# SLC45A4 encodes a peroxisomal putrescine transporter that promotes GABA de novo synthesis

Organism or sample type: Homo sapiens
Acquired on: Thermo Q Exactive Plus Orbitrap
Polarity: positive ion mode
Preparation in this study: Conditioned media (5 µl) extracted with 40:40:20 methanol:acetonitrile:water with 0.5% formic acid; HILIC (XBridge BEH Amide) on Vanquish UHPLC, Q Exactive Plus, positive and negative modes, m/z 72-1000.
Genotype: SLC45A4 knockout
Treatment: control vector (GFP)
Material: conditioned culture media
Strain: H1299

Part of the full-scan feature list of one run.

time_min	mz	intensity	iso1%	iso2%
7.85	133.061	2.8e6	-	-
7.88	177.025	3.7e5	-	-
8.00	258.110	2.6e5	-	-
8.14	182.978	2.4e5	-	-
8.15	181.994	4.3e5	-	-
8.30	162.907	3.8e5	-	-
8.42	225.149	3.6e5	-	-
8.44	297.058	2.4e5	-	-
8.60	157.134	2.2e6	-	-
8.67	128.954	3.3e5	-	-
8.76	114.103	2.7e5	-	-
8.77	149.064	5.4e5	-	-
8.78	176.140	4.7e5	-	-
8.78	148.061	9.2e6	-	-
8.78	130.050	1.2e6	-	-
8.78	84.045	6.5e5	-	-
8.78	156.077	6.5e5	8	-
8.78	192.025	4.5e5	-	-
8.78	102.055	3.6e5	-	-
8.79	208.044	3.5e5	-	-
8.95	200.023	2.5e5	-	-
8.96	134.045	4.2e5	-	-
9.40	257.100	3.1e5	11	-
9.49	230.079	2.5e5	-	-
9.50	277.128	2.8e5	-	-
9.52	147.077	6.0e5	-	-
9.59	142.939	1.2e6	-	-
9.59	262.888	6.1e5	-	-
9.59	360.181	4.9e5	-	-
9.59	257.933	4.3e5	-	-
9.59	343.154	3.7e5	-	-
9.59	183.965	3.2e5	-	-
9.61	332.149	3.1e5	-	-
9.80	383.204	1.4e6	20	-
9.80	337.105	2.5e5	-	-
9.90	365.136	2.4e5	25	-
10.09	241.031	4.0e5	-	-
10.10	261.110	2.6e5	-	-
10.29	162.907	3.2e5	-	-
10.77	182.136	3.4e5	-	-
10.79	181.139	2.4e7	-	-
10.79	175.119	2.8e6	7	-
10.79	180.136	1.0e6	-	-
10.80	203.121	8.3e5	-	-
10.87	419.275	3.7e5	23	-
10.88	130.098	5.9e5	-	-
10.88	151.109	3.5e5	-	-
10.89	74.079	4.8e5	-	-
10.91	134.130	4.9e5	-	-
10.91	135.114	5.3e6	-	-
10.91	132.115	2.0e6	-	-
10.95	117.104	4.9e5	-	-
11.06	117.104	4.7e5	-	-
11.18	117.104	3.5e5	-	-
11.23	138.114	4.6e5	-	-
11.24	122.109	5.2e5	-	-
11.25	121.088	2.5e5	-	-
11.27	139.135	1.3e6	6	-
11.55	147.113	9.7e5	-	-
11.59	130.087	3.2e5	-	-
12.15	181.994	3.5e5	-	-
12.68	176.140	2.7e5	-	-
13.13	154.072	8.6e5	-	-
13.93	202.084	3.7e5	-	-
15.57	176.140	3.8e5	-	-
15.58	128.954	4.2e5	-	-
15.59	257.100	3.9e5	-	-
15.59	270.155	3.6e5	-	-
15.64	165.051	8.5e5	12	15
15.66	209.102	4.5e5	-	-
15.66	226.129	2.6e5	-	-
15.67	314.181	2.8e5	-	-
15.69	106.087	4.4e5	-	-
15.71	133.097	3.2e5	-	-
15.72	139.050	3.8e5	-	-
15.72	122.081	1.9e6	5	-
15.72	130.061	6.2e5	-	-
15.72	182.103	3.2e5	-	-
15.72	343.145	3.0e5	33	-
15.73	181.139	2.6e5	-	-
15.73	118.087	8.7e6	6	-
15.76	210.134	2.8e5	-	-
15.76	112.051	8.9e5	-	-
15.79	89.035	1.2e6	-	-
15.79	144.041	4.5e5	-	-
15.80	116.071	4.2e5	-	-
15.80	252.144	3.6e5	-	-
15.80	148.097	2.8e5	-	-
15.80	87.045	3.3e5	-	-
15.80	188.128	2.7e5	-	-
15.83	104.071	8.0e5	-	-
15.83	208.044	3.8e5	-	-
15.83	134.081	4.2e5	-	-
15.83	156.077	3.9e5	-	-
15.83	186.062	3.9e5	-	-
15.84	142.948	4.6e5	-	-
16.05	88.051	2.2e6	-	-
16.13	156.040	5.5e5	-	-
16.16	327.142	4.6e5	-	-
16.42	144.982	5.5e5	-	-
16.42	146.980	2.4e5	-	-
16.46	344.228	6.4e5	-	-
16.51	217.107	3.5e5	-	-
16.58	340.249	2.8e5	-	-
16.61	312.253	6.8e5	-	-
16.72	132.102	2.9e5	-	-
16.88	175.097	2.8e5	-	-
16.91	166.108	3.5e5	-	-
16.99	151.097	2.7e6	-	-
17.02	88.076	5.5e5	-	-
17.02	168.123	1.4e6	-	-
17.08	196.126	2.9e5	-	-
17.55	245.150	3.2e5	-	-
17.56	89.060	2.5e5	-	-
17.59	212.149	7.2e5	-	-
17.68	388.254	4.0e5	-	-
17.75	300.202	9.1e5	-	-
17.82	189.073	2.4e5	-	-
17.82	228.196	3.3e5	-	-
17.85	239.128	5.8e5	-	-
17.89	288.290	4.1e5	20	-
17.89	391.284	3.6e5	27	-
17.89	261.110	2.4e5	-	-
17.89	371.316	6.9e5	24	-
17.89	388.342	5.5e5	23	-
17.89	393.298	3.0e5	-	-
17.96	100.076	4.2e5	-	-
17.99	383.204	1.1e6	-	-
17.99	419.316	6.1e5	26	-
18.00	122.097	1.5e6	-	-
18.00	488.395	2.5e5	30	-
18.13	138.091	4.7e5	-	-
18.34	680.480	4.8e5	45	12
18.58	647.459	6.4e5	46	12
18.89	203.068	3.8e5	-	-
18.95	310.201	6.1e5	-	-
18.95	130.159	2.9e5	-	-
19.01	385.091	3.5e5	-	-
19.72	231.063	4.2e5	11	-
19.82	178.123	4.3e5	-	-
19.93	102.128	1.3e6	-	-
20.04	116.107	3.7e5	-	-
20.14	154.072	5.2e5	-	-
20.45	88.113	2.1e6	-	-
20.69	88.051	1.4e6	-	-
20.69	129.102	4.5e5	-	-
21.25	115.087	1.6e6	-	-
21.32	118.123	7.1e5	7	-
21.40	420.279	2.7e5	-	-
21.55	117.114	2.6e5	-	-
21.59	176.140	5.8e5	-	-
21.59	419.275	1.3e6	-	-
